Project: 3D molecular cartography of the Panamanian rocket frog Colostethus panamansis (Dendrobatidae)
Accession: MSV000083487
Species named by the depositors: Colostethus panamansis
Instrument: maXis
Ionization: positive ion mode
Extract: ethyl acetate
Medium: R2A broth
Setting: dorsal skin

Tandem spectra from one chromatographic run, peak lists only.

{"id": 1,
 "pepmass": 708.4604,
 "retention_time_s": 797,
 "peak_list": [[705.510, 5], [687.443, 6], [665.461, 9], [664.458, 31], [663.454, 74], [609.396, 14], [608.396, 37], [607.391, 100], [553.329, 7], [552.334, 33], [551.330, 95], [496.270, 30], [495.264, 89], [440.204, 5], [439.201, 20], [383.138, 4]]}

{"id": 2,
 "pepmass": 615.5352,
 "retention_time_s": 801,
 "peak_list": [[613.561, 16], [613.503, 17], [613.443, 12], [588.155, 12], [560.504, 12], [559.515, 100], [557.486, 13], [557.350, 12], [450.216, 12], [357.140, 14], [351.356, 14], [347.174, 14], [321.161, 13], [297.031, 13], [296.115, 25], [295.113, 26], [237.107, 17], [229.072, 18], [209.033, 14], [205.056, 15], [132.986, 16], [115.079, 15]]}

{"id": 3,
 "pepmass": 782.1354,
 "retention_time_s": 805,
 "peak_list": [[432.089, 16], [431.085, 13], [375.081, 22], [374.102, 26], [373.095, 25], [361.024, 24], [360.027, 28], [359.032, 38], [358.067, 36], [357.067, 100], [356.072, 49], [355.070, 68], [302.059, 20], [301.058, 38], [300.061, 36], [299.060, 39], [287.008, 13], [225.059, 28], [224.061, 31], [223.064, 26], [167.055, 23], [149.045, 13]]}

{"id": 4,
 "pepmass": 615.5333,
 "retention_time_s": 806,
 "peak_list": [[613.530, 22], [613.248, 20], [611.903, 17], [560.526, 41], [559.511, 100], [441.304, 19], [430.027, 20], [406.227, 19], [381.299, 22], [365.169, 19], [281.143, 19], [281.109, 20], [237.114, 45], [235.212, 21], [222.191, 21], [218.120, 17], [211.099, 16], [170.125, 16], [149.090, 19], [137.057, 25], [121.088, 26], [121.062, 25]]}

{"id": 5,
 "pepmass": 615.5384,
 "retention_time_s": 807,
 "peak_list": [[613.509, 43], [613.316, 28], [560.525, 32], [559.514, 100], [475.297, 27], [465.229, 21], [411.353, 27], [407.208, 37], [376.312, 32], [329.335, 23], [325.155, 35], [321.133, 24], [285.048, 25], [229.054, 22], [212.052, 22], [193.042, 23], [189.019, 22], [124.040, 41]]}

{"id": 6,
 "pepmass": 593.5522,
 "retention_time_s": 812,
 "peak_list": [[591.504, 12], [591.361, 7], [497.385, 7], [443.359, 7], [389.193, 6], [387.203, 7], [375.190, 6], [351.231, 8], [327.341, 14], [311.310, 26], [310.308, 100], [309.326, 42], [287.142, 8], [249.118, 6], [237.106, 6], [226.174, 6], [219.095, 8], [210.183, 6], [183.141, 7], [180.173, 9], [131.037, 7], [97.060, 7]]}

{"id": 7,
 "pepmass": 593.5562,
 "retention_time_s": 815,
 "peak_list": [[591.490, 8], [556.060, 7], [517.280, 12], [461.387, 10], [351.187, 8], [338.342, 8], [337.164, 10], [328.345, 30], [327.332, 26], [321.278, 9], [311.314, 28], [310.311, 100], [309.322, 23], [282.273, 7], [239.088, 7], [237.114, 8], [221.107, 9], [197.083, 11], [183.136, 7], [177.113, 7], [137.130, 8], [111.077, 8]]}

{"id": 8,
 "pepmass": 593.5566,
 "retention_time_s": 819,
 "peak_list": [[546.239, 6], [537.241, 6], [506.309, 5], [370.184, 6], [355.370, 6], [338.345, 8], [333.278, 8], [327.337, 33], [317.172, 5], [311.315, 29], [310.313, 100], [309.329, 25], [280.194, 7], [269.915, 6], [266.115, 6], [253.100, 5], [223.101, 6], [219.213, 8], [211.144, 6], [211.093, 9], [209.074, 6], [148.086, 5]]}

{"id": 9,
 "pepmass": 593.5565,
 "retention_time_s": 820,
 "peak_list": [[591.446, 8], [591.378, 7], [528.470, 4], [476.993, 4], [328.335, 6], [327.341, 18], [322.307, 5], [315.192, 5], [312.317, 4], [311.317, 20], [310.312, 100], [309.329, 16], [307.118, 5], [275.135, 4], [267.056, 5], [245.217, 6], [238.146, 5], [182.092, 6], [167.133, 5], [141.069, 5], [133.101, 6], [123.043, 5]]}

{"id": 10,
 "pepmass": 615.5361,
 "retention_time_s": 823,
 "peak_list": [[613.550, 63], [560.530, 51], [559.511, 100], [557.487, 20], [503.301, 25], [451.117, 19], [319.065, 19], [311.145, 24], [295.148, 34], [273.179, 21], [266.176, 21], [261.178, 23], [259.131, 18], [246.124, 18], [225.036, 19], [196.069, 21], [190.111, 27], [163.153, 18], [153.164, 19], [145.097, 18], [139.110, 20], [103.019, 30]]}

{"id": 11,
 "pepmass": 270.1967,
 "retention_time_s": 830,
 "peak_list": [[230.139, 8], [227.152, 6], [226.148, 37], [225.161, 100], [224.129, 8], [215.108, 5], [208.154, 6], [207.150, 24], [196.135, 5], [174.129, 5], [169.088, 21], [168.102, 53], [168.070, 5], [167.118, 17], [141.107, 5], [140.131, 6], [140.107, 24], [140.069, 6], [138.091, 5], [126.090, 9], [123.077, 5], [112.075, 6]]}

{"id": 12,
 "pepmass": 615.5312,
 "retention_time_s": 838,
 "peak_list": [[613.540, 23], [613.484, 15], [613.429, 20], [612.556, 13], [594.411, 14], [560.516, 25], [559.512, 100], [557.054, 15], [503.332, 12], [441.312, 20], [437.185, 12], [385.202, 12], [377.324, 12], [376.319, 16], [351.179, 12], [347.110, 14], [286.000, 17], [285.278, 12], [226.182, 13], [193.161, 13], [179.123, 13], [120.084, 13]]}

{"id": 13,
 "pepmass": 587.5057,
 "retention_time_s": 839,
 "peak_list": [[585.528, 74], [585.465, 100], [585.422, 57], [584.493, 50], [503.351, 37], [459.421, 36], [376.309, 32], [351.191, 39], [315.096, 34], [295.165, 50], [286.083, 41], [281.138, 34], [245.082, 38], [229.099, 33], [211.097, 52], [186.108, 34], [163.149, 33], [153.046, 34], [150.104, 33], [126.009, 40], [123.117, 36], [123.042, 46]]}

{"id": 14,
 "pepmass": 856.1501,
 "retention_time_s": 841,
 "peak_list": [[431.095, 18], [429.090, 25], [376.080, 35], [375.084, 21], [374.095, 25], [373.082, 25], [372.102, 26], [371.100, 38], [361.037, 28], [360.026, 54], [359.059, 21], [359.023, 43], [358.070, 37], [357.069, 100], [356.068, 74], [355.069, 65], [302.049, 17], [301.061, 45], [300.070, 18], [299.072, 33], [285.005, 30], [225.054, 26]]}

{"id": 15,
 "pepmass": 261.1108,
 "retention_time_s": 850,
 "peak_list": [[259.120, 83], [216.073, 54], [203.150, 47], [202.129, 91], [190.220, 65], [190.136, 71], [186.055, 54], [176.133, 46], [150.068, 49], [137.096, 75], [136.085, 70], [132.989, 52], [122.055, 55], [119.081, 100]]}

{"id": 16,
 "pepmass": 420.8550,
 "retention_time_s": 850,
 "peak_list": [[419.273, 12], [418.243, 8], [361.136, 6], [344.202, 6], [321.141, 10], [317.077, 7], [307.203, 8], [307.153, 6], [294.059, 6], [227.027, 7], [226.947, 75], [216.921, 100], [216.104, 7], [175.030, 6], [165.057, 8], [162.050, 6], [158.961, 68], [153.083, 8], [148.941, 9], [133.013, 6], [132.011, 6], [123.042, 7]]}

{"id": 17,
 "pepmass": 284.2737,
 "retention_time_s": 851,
 "peak_list": [[268.164, 47], [267.271, 50], [267.121, 51], [266.282, 100], [242.103, 51], [225.165, 64], [200.114, 57], [183.181, 46], [181.100, 49], [179.144, 54], [145.088, 62], [131.082, 51], [109.097, 62]]}

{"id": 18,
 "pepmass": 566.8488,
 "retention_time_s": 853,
 "peak_list": [[362.920, 4], [311.313, 10], [310.310, 25], [309.330, 5], [299.304, 5], [283.282, 9], [282.279, 27], [281.294, 4], [227.954, 6], [226.951, 100], [158.963, 61]]}

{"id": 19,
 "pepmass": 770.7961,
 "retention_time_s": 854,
 "peak_list": [[430.911, 15], [362.924, 23], [294.938, 5], [226.950, 100], [158.962, 13]]}

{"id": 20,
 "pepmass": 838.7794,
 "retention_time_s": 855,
 "peak_list": [[498.902, 7], [430.913, 34], [362.926, 40], [294.937, 8], [226.950, 100], [158.962, 10]]}

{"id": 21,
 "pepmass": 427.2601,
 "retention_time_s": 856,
 "peak_list": [[410.278, 10], [409.276, 31], [383.240, 13], [382.280, 24], [382.231, 82], [381.285, 31], [364.219, 10], [336.229, 17], [325.215, 9], [299.170, 28], [298.163, 100], [280.158, 6], [270.170, 13], [213.111, 18], [210.146, 8], [195.098, 13], [185.116, 10], [168.113, 8], [167.105, 30], [157.124, 7], [113.106, 7], [107.085, 7]]}

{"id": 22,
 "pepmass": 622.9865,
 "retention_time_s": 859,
 "peak_list": [[559.016, 8], [558.016, 31], [541.013, 12], [540.003, 100], [520.011, 6], [477.987, 34], [475.989, 20], [457.977, 8], [455.986, 21], [415.970, 13], [414.960, 5], [413.977, 24], [393.970, 20], [391.970, 8], [351.948, 8], [331.952, 16], [291.938, 6], [290.922, 8], [274.932, 5], [269.937, 5], [247.932, 5], [208.965, 5]]}

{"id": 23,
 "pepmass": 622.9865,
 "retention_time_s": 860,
 "peak_list": [[559.026, 8], [558.017, 37], [541.008, 12], [540.005, 100], [478.992, 7], [477.988, 43], [475.992, 27], [457.982, 7], [455.988, 23], [415.978, 12], [413.978, 11], [395.965, 7], [393.972, 31], [373.962, 8], [353.954, 7], [351.960, 11], [331.953, 14], [290.923, 8], [287.950, 6], [269.933, 5], [267.950, 7], [254.924, 6]]}

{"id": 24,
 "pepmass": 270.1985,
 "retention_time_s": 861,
 "peak_list": [[231.142, 8], [226.164, 17], [226.142, 19], [225.161, 100], [207.159, 10], [197.133, 10], [194.954, 7], [187.085, 9], [181.073, 9], [169.085, 24], [168.102, 31], [167.125, 18], [159.098, 9], [158.996, 12], [155.081, 8], [143.091, 8], [140.107, 11], [136.058, 7], [133.049, 9], [123.083, 7], [123.016, 7], [98.059, 13]]}

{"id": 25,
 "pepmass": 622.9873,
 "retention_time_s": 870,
 "peak_list": [[558.016, 37], [541.011, 14], [540.006, 100], [477.988, 40], [475.995, 22], [457.981, 6], [455.988, 23], [433.983, 4], [415.974, 9], [413.977, 12], [395.967, 5], [394.973, 4], [393.969, 21], [353.956, 7], [352.947, 6], [351.958, 9], [333.945, 6], [331.953, 17], [292.924, 5], [289.940, 9], [287.948, 10], [269.937, 5]]}

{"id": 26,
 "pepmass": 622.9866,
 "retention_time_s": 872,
 "peak_list": [[558.016, 33], [541.006, 10], [540.004, 100], [477.986, 32], [475.993, 20], [457.986, 6], [455.984, 21], [416.956, 5], [415.970, 13], [414.970, 5], [413.975, 13], [395.967, 4], [393.970, 15], [373.961, 5], [352.948, 4], [351.960, 8], [331.954, 9], [329.955, 5], [291.938, 5], [289.942, 9], [287.952, 5]]}

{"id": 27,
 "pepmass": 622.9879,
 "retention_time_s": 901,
 "peak_list": [[558.015, 39], [541.010, 13], [540.005, 100], [478.996, 5], [477.989, 45], [475.994, 25], [457.984, 7], [455.986, 19], [415.973, 15], [413.977, 13], [393.972, 23], [353.956, 5], [351.959, 11], [333.946, 6], [331.952, 12], [311.945, 5], [290.930, 6], [289.943, 7], [287.948, 4], [125.991, 4]]}

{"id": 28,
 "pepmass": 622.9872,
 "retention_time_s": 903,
 "peak_list": [[558.016, 33], [541.011, 11], [540.005, 100], [478.992, 7], [477.989, 36], [475.995, 21], [457.979, 6], [455.987, 19], [415.971, 12], [413.975, 16], [395.967, 4], [393.971, 22], [353.956, 4], [352.951, 4], [351.960, 8], [349.963, 4], [333.951, 4], [331.953, 12], [289.941, 6], [287.945, 4], [274.932, 5], [269.936, 6]]}

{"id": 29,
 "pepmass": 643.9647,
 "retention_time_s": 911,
 "peak_list": [[622.015, 30], [604.757, 24], [602.020, 100], [568.127, 29], [537.743, 42], [522.631, 29], [512.945, 27], [510.864, 35], [510.749, 26], [506.915, 43], [481.506, 46], [456.210, 25], [447.934, 29], [406.798, 31], [395.293, 28], [385.035, 24], [346.859, 24], [316.937, 25], [187.027, 24]]}

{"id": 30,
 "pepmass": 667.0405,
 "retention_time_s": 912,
 "peak_list": [[623.033, 12], [622.030, 100], [540.008, 14]]}

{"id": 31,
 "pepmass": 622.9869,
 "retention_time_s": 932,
 "peak_list": [[559.017, 4], [558.016, 33], [541.007, 14], [540.006, 100], [478.989, 6], [477.988, 44], [475.993, 24], [457.983, 5], [455.986, 21], [415.971, 17], [413.974, 17], [395.966, 5], [393.970, 27], [373.962, 5], [353.954, 5], [351.960, 10], [349.963, 5], [333.948, 6], [331.955, 13], [329.960, 5], [289.943, 8], [269.937, 5]]}

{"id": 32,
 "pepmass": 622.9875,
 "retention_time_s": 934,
 "peak_list": [[558.016, 36], [541.010, 13], [540.007, 100], [478.989, 6], [477.989, 43], [475.994, 29], [457.982, 9], [455.986, 24], [415.971, 17], [414.972, 4], [413.976, 17], [393.969, 26], [373.963, 6], [353.956, 5], [351.958, 10], [333.950, 5], [331.952, 13], [291.937, 6], [290.925, 4], [289.943, 8], [287.948, 6], [269.934, 7]]}

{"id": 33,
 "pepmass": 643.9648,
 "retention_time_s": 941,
 "peak_list": [[637.991, 25], [622.991, 27], [608.078, 28], [602.026, 100], [577.140, 47], [561.665, 24], [558.015, 25], [557.927, 38], [529.418, 28], [517.997, 38], [491.824, 24], [477.733, 25], [459.831, 25], [430.985, 32], [412.790, 30], [347.986, 32], [332.936, 25], [326.962, 24], [324.083, 24], [306.901, 26], [285.054, 23], [175.034, 26]]}

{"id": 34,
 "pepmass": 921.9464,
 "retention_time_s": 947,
 "peak_list": [[800.023, 34], [792.636, 37], [789.982, 100], [783.630, 35], [769.778, 41], [748.573, 36], [735.854, 35], [727.659, 36], [727.130, 42], [720.696, 52], [644.022, 48], [630.630, 35], [622.156, 40], [622.014, 53], [621.819, 35], [602.025, 41], [565.963, 33], [531.706, 33], [501.254, 43], [490.012, 54], [440.355, 40], [235.095, 37]]}

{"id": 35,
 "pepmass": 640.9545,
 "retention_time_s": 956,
 "peak_list": [[603.049, 62], [602.021, 100], [596.131, 46], [564.684, 48], [562.009, 54], [538.008, 59], [495.803, 38], [492.790, 70], [486.779, 52], [476.786, 41], [461.177, 55], [452.845, 49]]}

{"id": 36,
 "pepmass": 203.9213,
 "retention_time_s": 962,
 "peak_list": [[201.941, 20], [187.926, 22], [186.958, 26], [186.932, 32], [185.927, 72], [185.067, 19], [185.035, 21], [184.960, 28], [180.925, 27], [168.985, 23], [168.941, 37], [168.922, 24], [167.915, 100], [166.945, 25], [154.973, 31], [151.981, 19], [149.904, 70], [138.968, 22], [114.054, 22]]}

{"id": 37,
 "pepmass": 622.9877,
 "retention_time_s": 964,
 "peak_list": [[558.017, 34], [541.008, 11], [540.006, 100], [478.991, 5], [477.990, 40], [475.994, 25], [457.981, 8], [455.988, 20], [415.973, 14], [413.976, 16], [395.967, 4], [393.971, 23], [353.956, 4], [351.959, 11], [349.965, 4], [331.955, 14], [289.945, 9], [269.936, 7]]}

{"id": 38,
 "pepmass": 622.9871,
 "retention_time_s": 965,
 "peak_list": [[559.017, 6], [558.016, 36], [541.011, 13], [540.006, 100], [478.990, 4], [477.988, 41], [475.995, 23], [457.983, 6], [455.988, 20], [415.971, 16], [413.975, 14], [393.969, 26], [353.954, 6], [351.959, 7], [333.948, 4], [331.955, 14], [329.957, 6], [311.946, 5], [291.937, 5], [290.928, 6], [289.943, 9], [287.947, 5]]}

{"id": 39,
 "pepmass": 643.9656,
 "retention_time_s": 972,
 "peak_list": [[627.835, 19], [602.029, 100], [589.629, 22], [582.008, 19], [555.727, 20], [521.760, 22], [500.757, 23], [470.905, 19], [461.858, 22], [416.834, 25], [301.801, 19]]}

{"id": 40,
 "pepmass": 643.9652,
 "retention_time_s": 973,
 "peak_list": [[615.379, 26], [605.593, 22], [604.719, 36], [602.034, 100], [601.967, 22], [582.026, 26], [573.847, 34], [564.743, 23], [554.715, 23], [548.765, 28], [509.750, 28], [502.757, 24], [437.080, 30], [408.954, 22], [402.690, 26], [349.886, 25], [343.936, 27], [337.883, 29], [326.068, 23], [308.898, 25], [243.980, 22], [239.121, 26]]}

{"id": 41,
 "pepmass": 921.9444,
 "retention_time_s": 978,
 "peak_list": [[868.488, 22], [797.785, 20], [787.808, 21], [769.977, 23], [733.581, 25], [729.655, 23], [677.871, 21], [674.145, 23], [654.107, 20], [645.013, 19], [644.013, 30], [622.025, 100], [565.958, 21], [216.004, 21], [123.104, 30]]}

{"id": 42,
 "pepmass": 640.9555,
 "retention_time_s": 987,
 "peak_list": [[604.052, 19], [603.052, 27], [602.017, 100], [597.053, 19], [573.816, 20], [565.695, 20], [523.958, 19], [506.727, 20], [491.532, 19], [461.478, 28], [444.788, 19], [407.967, 24], [407.107, 28], [400.961, 22], [386.896, 20], [350.145, 32], [330.998, 23], [320.940, 19], [301.921, 22], [175.029, 23]]}

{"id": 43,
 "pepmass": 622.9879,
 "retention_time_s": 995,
 "peak_list": [[559.019, 4], [558.015, 33], [541.008, 13], [540.006, 100], [478.989, 6], [477.989, 36], [475.994, 21], [457.984, 7], [455.986, 18], [415.970, 12], [413.977, 20], [395.966, 4], [393.970, 24], [373.963, 5], [353.954, 6], [351.962, 7], [331.954, 12], [329.956, 5], [289.941, 8], [269.937, 4], [204.971, 4]]}

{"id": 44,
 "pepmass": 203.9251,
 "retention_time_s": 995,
 "peak_list": [[188.936, 22], [184.956, 42], [179.965, 22], [170.923, 25], [168.926, 33], [167.950, 19], [167.918, 100], [166.946, 21], [162.908, 30], [149.903, 20], [148.931, 21], [144.045, 18], [136.954, 22], [133.974, 17], [133.081, 27], [114.958, 18]]}

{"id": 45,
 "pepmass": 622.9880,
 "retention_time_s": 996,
 "peak_list": [[558.016, 31], [541.006, 10], [540.006, 100], [478.989, 6], [477.990, 34], [476.989, 4], [475.993, 23], [457.986, 7], [455.986, 18], [415.971, 15], [413.976, 16], [393.969, 23], [373.961, 4], [353.954, 6], [351.960, 7], [333.949, 5], [331.953, 12], [289.943, 7], [287.947, 4], [269.936, 5]]}

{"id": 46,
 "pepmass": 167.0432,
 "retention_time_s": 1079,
 "peak_list": [[157.002, 4], [154.071, 4], [152.025, 18], [151.023, 100], [150.051, 4], [149.045, 7], [135.010, 5], [133.014, 30], [132.937, 4], [120.978, 4], [115.000, 5]]}

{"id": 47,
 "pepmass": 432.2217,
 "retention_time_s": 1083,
 "peak_list": [[390.173, 12], [389.191, 17], [388.186, 12], [387.195, 31], [385.178, 12], [311.934, 8], [284.859, 9], [250.165, 10], [249.157, 35], [221.163, 29], [219.148, 9], [216.113, 9], [215.138, 10], [192.064, 9], [183.129, 10], [182.127, 95], [176.003, 10], [164.115, 9], [137.070, 100], [125.072, 26], [112.072, 9], [105.072, 12]]}

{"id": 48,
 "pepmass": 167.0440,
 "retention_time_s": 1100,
 "peak_list": [[156.998, 21], [152.068, 19], [151.024, 100], [147.069, 29], [133.012, 83], [124.093, 33], [121.077, 25], [120.082, 24], [103.048, 34]]}

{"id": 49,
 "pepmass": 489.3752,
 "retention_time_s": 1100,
 "peak_list": [[451.121, 10], [446.343, 13], [445.357, 18], [444.344, 100], [442.336, 6], [427.342, 11], [426.338, 10], [406.096, 11], [387.373, 7], [370.691, 7], [364.350, 6], [362.886, 7], [355.138, 7], [340.146, 9], [324.913, 7], [313.843, 6], [267.089, 7], [256.159, 8], [200.035, 7], [175.033, 10], [171.080, 7], [143.000, 9]]}

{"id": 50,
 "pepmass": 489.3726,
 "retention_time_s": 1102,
 "peak_list": [[446.350, 7], [445.350, 24], [444.352, 100], [426.335, 16], [394.010, 6], [386.314, 5], [369.280, 6], [364.071, 5], [306.199, 5], [299.250, 7], [297.006, 5], [295.162, 5], [287.093, 5], [281.037, 7], [269.212, 7], [263.120, 5], [242.965, 7], [214.195, 6], [191.058, 5], [176.065, 5], [150.073, 5], [132.043, 5]]}

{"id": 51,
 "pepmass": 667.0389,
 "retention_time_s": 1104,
 "peak_list": [[624.029, 6], [623.031, 10], [622.026, 100], [540.006, 10], [489.080, 4], [477.984, 5], [288.852, 5]]}

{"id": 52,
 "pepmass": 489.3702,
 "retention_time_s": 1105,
 "peak_list": [[456.354, 5], [449.661, 4], [446.348, 17], [445.355, 28], [444.349, 100], [429.205, 4], [426.331, 9], [389.848, 5], [387.942, 6], [369.284, 13], [330.109, 4], [318.921, 4], [309.832, 4], [240.083, 4], [225.077, 5], [191.069, 5]]}

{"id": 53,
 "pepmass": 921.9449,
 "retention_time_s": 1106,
 "peak_list": [[909.436, 46], [778.398, 48], [742.342, 56], [740.701, 47], [722.080, 49], [686.990, 46], [622.011, 70], [565.955, 82], [550.917, 50], [515.290, 60], [515.050, 48], [457.785, 63], [400.157, 59], [399.179, 100], [353.028, 51], [323.178, 49], [299.009, 48], [270.978, 47], [259.160, 61], [256.908, 46], [184.119, 65], [111.073, 55]]}

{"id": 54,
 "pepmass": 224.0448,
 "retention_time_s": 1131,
 "peak_list": [[211.010, 46], [210.015, 19], [209.983, 15], [209.011, 100], [208.028, 22], [207.031, 69], [198.991, 16], [192.007, 19], [191.000, 84], [183.058, 20], [180.101, 23], [166.927, 25], [163.970, 19], [96.940, 20]]}

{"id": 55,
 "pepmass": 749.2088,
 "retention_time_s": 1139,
 "peak_list": [[747.386, 60], [660.267, 75], [659.257, 97], [613.263, 100], [565.077, 63], [560.207, 66], [519.056, 69], [469.254, 94], [403.318, 81], [380.136, 78], [367.161, 75], [312.957, 63], [311.180, 71], [282.135, 61], [269.065, 70], [264.131, 70], [256.159, 66], [240.228, 69], [209.129, 62], [184.067, 98], [125.058, 84], [123.041, 75]]}

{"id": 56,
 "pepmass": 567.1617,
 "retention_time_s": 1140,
 "peak_list": [[565.389, 9], [565.311, 7], [477.355, 7], [390.169, 7], [366.158, 7], [328.339, 16], [327.343, 11], [311.311, 25], [310.310, 62], [299.298, 23], [284.183, 7], [283.282, 11], [282.278, 100], [281.292, 15], [239.084, 7], [223.090, 12], [205.134, 10], [191.118, 7], [181.086, 7], [160.072, 7], [154.097, 6], [131.034, 8]]}

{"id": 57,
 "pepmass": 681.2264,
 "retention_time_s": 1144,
 "peak_list": [[679.458, 17], [637.290, 19], [635.256, 17], [608.364, 12], [592.288, 14], [591.272, 100], [589.299, 13], [552.322, 13], [546.268, 15], [545.274, 30], [502.811, 11], [373.015, 11], [335.212, 13], [295.164, 11], [280.150, 11], [262.153, 12], [213.071, 12], [188.033, 12], [173.088, 15], [111.079, 26], [109.103, 13], [97.103, 13]]}

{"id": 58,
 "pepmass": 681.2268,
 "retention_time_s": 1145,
 "peak_list": [[679.463, 50], [663.451, 18], [635.269, 31], [592.278, 28], [591.273, 100], [567.294, 17], [545.274, 40], [437.202, 16], [405.108, 17], [384.199, 18], [368.130, 17], [353.208, 18], [351.138, 22], [337.153, 20], [297.080, 17], [242.040, 17], [195.100, 16], [173.074, 39], [161.131, 18], [151.108, 16], [128.952, 22], [118.088, 29]]}

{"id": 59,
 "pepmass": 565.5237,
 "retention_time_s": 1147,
 "peak_list": [[563.384, 10], [361.284, 7], [348.973, 6], [327.340, 18], [311.317, 33], [310.311, 100], [309.326, 9], [309.168, 7], [299.303, 28], [293.034, 7], [291.166, 8], [283.279, 11], [282.278, 69], [281.296, 19], [267.125, 7], [257.162, 6], [219.129, 7], [180.098, 7], [125.062, 7], [109.033, 7], [99.078, 7], [97.029, 7]]}

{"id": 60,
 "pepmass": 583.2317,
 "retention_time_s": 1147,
 "peak_list": [[580.602, 58], [558.016, 100], [536.229, 49], [520.373, 56], [419.008, 41], [319.296, 47], [319.224, 59], [307.199, 42], [305.239, 47], [293.171, 57], [224.957, 52], [223.143, 45], [215.136, 62], [210.185, 53], [209.084, 52], [198.083, 53], [197.073, 50], [187.075, 43], [182.158, 52], [175.146, 57], [153.049, 49], [115.070, 45]]}

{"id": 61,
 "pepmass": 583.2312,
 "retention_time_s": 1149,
 "peak_list": [[581.332, 70], [581.290, 94], [581.192, 68], [558.019, 80], [551.267, 62], [537.261, 100], [391.362, 66], [329.170, 66], [279.120, 64], [265.141, 75], [261.151, 64], [254.116, 72], [249.107, 66], [238.103, 62], [196.068, 94], [171.021, 67], [139.058, 81], [137.088, 87], [123.040, 79], [119.972, 64], [119.091, 100], [111.119, 73]]}

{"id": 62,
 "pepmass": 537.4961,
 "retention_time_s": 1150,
 "peak_list": [[461.276, 6], [310.303, 5], [309.322, 5], [300.305, 8], [299.302, 9], [299.059, 6], [283.281, 17], [282.277, 100], [281.294, 16], [254.251, 11], [118.087, 5], [102.132, 4]]}

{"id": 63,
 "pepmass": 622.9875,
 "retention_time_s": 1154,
 "peak_list": [[559.020, 4], [558.020, 35], [541.005, 13], [540.005, 100], [478.993, 6], [477.988, 40], [475.994, 23], [455.986, 23], [415.977, 17], [414.966, 4], [413.975, 11], [395.967, 5], [393.971, 22], [353.948, 4], [351.962, 7], [333.946, 5], [331.952, 13], [329.956, 6], [311.945, 5], [290.926, 5], [289.942, 7], [287.946, 6]]}
